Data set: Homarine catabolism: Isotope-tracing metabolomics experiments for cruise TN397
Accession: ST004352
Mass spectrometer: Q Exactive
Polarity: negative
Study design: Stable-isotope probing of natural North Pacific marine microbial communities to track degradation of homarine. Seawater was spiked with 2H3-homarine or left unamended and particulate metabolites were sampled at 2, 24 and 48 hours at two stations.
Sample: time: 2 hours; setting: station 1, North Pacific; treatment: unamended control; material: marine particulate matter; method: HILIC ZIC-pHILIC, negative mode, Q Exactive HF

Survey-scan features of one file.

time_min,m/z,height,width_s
22.86,61.002,1.3e5,4
22.89,122.035,2.4e5,7
22.90,107.035,5.0e5,14
22.90,76.987,4.3e5,6
22.90,85.003,4.5e4,24
22.97,132.983,5.3e5,15
22.97,61.009,9.7e4,11
22.97,172.062,4.7e4,12
22.97,215.010,4.2e4,42
22.98,91.029,5.3e5,8
22.98,94.992,2.3e5,8
22.98,61.002,1.7e5,7
23.00,122.035,3.2e5,8
23.00,66.008,2.9e5,5
23.00,151.050,5.2e4,8
23.06,263.912,4.5e4,30
23.08,61.996,3.7e5,17
23.12,68.024,4.7e4,13
23.17,122.035,3.9e5,9
23.17,61.010,9.0e4,9
23.20,61.997,4.1e5,5
23.22,61.017,4.6e5,6
23.22,94.029,1.1e5,19
23.22,191.975,7.3e4,52
23.25,208.950,6.5e4,32
23.28,213.074,6.8e4,9
23.31,131.035,1.8e5,17
23.31,133.984,1.7e5,48
23.31,124.039,6.6e4,6
23.36,61.001,3.9e5,9
23.36,113.035,2.6e5,11
23.39,61.017,5.4e5,6
23.41,61.027,8.6e4,9
23.41,207.953,7.3e4,5
23.41,228.089,4.4e4,17
23.41,199.170,4.1e4,14
23.42,94.992,2.6e5,25
23.42,214.080,7.4e4,8
23.42,61.004,7.4e4,35
23.42,104.024,7.2e4,19
23.44,98.035,1.5e5,16
23.47,61.017,3.0e5,11
23.47,116.927,2.4e5,41
23.47,192.972,8.7e4,53
23.48,139.050,1.5e5,16
23.48,115.014,9.3e4,8
23.53,132.983,5.5e5,17
23.53,93.019,4.7e4,7
23.55,61.017,4.8e5,6
23.55,142.040,4.1e4,38
23.56,94.992,3.1e5,15
23.56,61.115,2.2e5,67
23.56,96.056,9.1e4,22
23.59,143.070,4.7e4,11
23.61,186.078,7.5e4,16
23.61,96.044,5.9e4,27
23.61,108.039,5.1e4,11
23.62,150.030,1.7e5,24
23.62,118.004,5.4e4,14
23.62,184.072,4.5e4,4
23.64,157.011,5.7e4,23
23.64,117.091,4.6e4,12
23.66,198.078,4.8e4,21
23.67,84.008,2.3e5,32
23.67,172.007,4.3e4,34
23.69,120.971,5.4e4,52
23.69,114.055,4.5e4,14
23.70,113.023,5.1e4,25
23.72,115.039,2.3e5,103
23.72,216.089,6.6e4,35
23.72,124.039,5.0e4,16
23.73,126.030,2.1e5,17
23.73,61.027,1.0e5,22
23.73,232.084,6.0e4,16
23.73,68.024,4.9e4,9
23.73,191.093,4.3e4,7
23.75,124.014,6.6e4,26
23.75,172.051,5.4e4,24
23.75,199.062,4.6e4,13
23.75,123.008,4.3e4,7
23.76,111.019,5.6e5,24
23.76,157.011,8.0e4,76
23.76,106.016,5.6e4,22
23.78,61.027,7.2e4,5
23.80,115.029,6.5e4,65
23.80,119.060,4.8e4,39
23.81,217.073,4.6e4,11
23.81,112.022,4.5e4,9
23.83,133.040,2.0e5,30
23.83,61.037,8.6e4,7
23.83,165.030,6.0e4,23
23.83,206.068,5.5e4,7
23.83,146.054,5.1e4,23
23.86,132.983,5.1e5,10
23.86,61.998,1.1e5,63
23.86,214.080,7.4e4,31
23.86,119.035,6.7e4,16
23.86,124.014,6.5e4,5
23.86,91.031,5.4e4,7
23.86,112.027,4.8e4,8
23.88,96.959,5.1e5,4
23.88,137.046,1.2e5,28
23.88,171.138,6.7e4,24
23.89,111.055,3.9e5,44
23.89,118.004,6.2e4,7
23.89,220.084,5.8e4,9
23.89,207.088,4.9e4,14
23.89,162.078,4.8e4,15
23.91,94.992,3.2e5,33
23.92,61.017,4.1e5,7
23.92,221.068,5.2e4,12
23.92,200.057,4.5e4,14
23.94,61.004,7.3e4,11
23.94,164.082,5.7e4,37
23.94,227.057,5.2e4,8
23.94,99.988,4.6e4,16
23.94,128.009,4.5e4,9
23.95,228.070,5.2e4,8
23.95,139.062,4.7e4,12
23.95,176.065,4.6e4,10
23.97,248.966,4.5e4,5
24.00,61.027,8.7e4,30
24.02,137.035,5.3e5,31
24.02,76.990,4.4e5,23
24.02,109.014,8.2e4,13
24.02,103.029,4.6e4,10
24.02,122.071,4.3e4,8
24.03,91.030,5.0e4,7
24.05,162.078,5.2e4,7
24.05,144.019,4.2e4,15
24.06,108.039,6.8e4,50
24.06,147.056,5.5e4,15
24.08,111.055,4.5e5,58
24.08,165.077,7.4e4,61
24.11,90.009,3.0e5,48
24.11,115.039,2.5e5,30
24.11,119.035,6.7e4,23
24.13,226.888,4.9e4,12
24.13,138.913,4.2e4,22
24.14,142.040,5.9e4,27
24.14,68.024,5.4e4,13
24.14,220.084,4.4e4,13
24.16,120.019,2.7e5,29
24.16,157.025,5.4e4,17
24.16,131.045,5.4e4,10
24.16,127.039,5.0e4,15
24.16,109.023,4.6e4,15
24.17,103.039,8.3e4,72
24.17,192.041,6.4e4,30
24.17,171.040,6.1e4,47
24.17,98.043,5.8e4,28
24.17,219.088,5.3e4,45
24.19,138.038,5.2e4,8
24.21,124.051,5.5e5,95
24.21,217.073,8.1e4,24
24.21,113.023,7.8e4,29
24.21,160.062,7.1e4,57
24.21,171.138,6.4e4,49
24.21,120.971,6.1e4,15
24.21,103.003,5.7e4,40
24.21,84.021,5.5e4,21
24.21,164.065,4.2e4,7
24.21,104.034,4.2e4,6
24.22,93.033,3.1e5,53
24.22,109.015,7.9e4,21
24.24,94.029,4.3e5,80
24.24,72.008,4.3e5,39
24.24,126.019,1.5e5,45
24.24,84.044,5.6e4,31
24.24,118.004,4.9e4,26
24.24,151.070,4.7e4,12
24.25,105.045,5.5e5,82
24.25,87.008,4.4e5,37
24.25,115.014,2.2e5,70
24.25,116.034,1.8e5,61
24.25,210.059,1.7e5,53
24.25,112.014,1.3e5,36
24.25,207.052,5.4e4,11
24.25,131.991,5.4e4,44
24.25,77.013,5.3e4,22
24.27,61.017,4.1e5,14
24.27,138.019,1.2e5,56
24.27,142.050,6.6e4,20
24.27,208.950,4.9e4,19
24.28,157.123,2.1e5,249
24.30,93.033,3.5e5,44
24.30,121.051,3.1e5,98
24.30,159.040,5.8e4,15
24.30,106.016,5.2e4,18
24.30,206.068,4.9e4,12
24.30,198.052,4.9e4,39
24.31,89.013,2.0e5,74
24.31,172.007,6.8e4,40
24.31,115.003,6.4e4,36
24.31,66.017,5.8e4,20
24.33,173.083,7.8e4,44
24.33,232.084,6.7e4,27
24.33,143.035,5.5e4,11
24.33,158.016,5.2e4,10
24.33,144.975,5.1e4,6
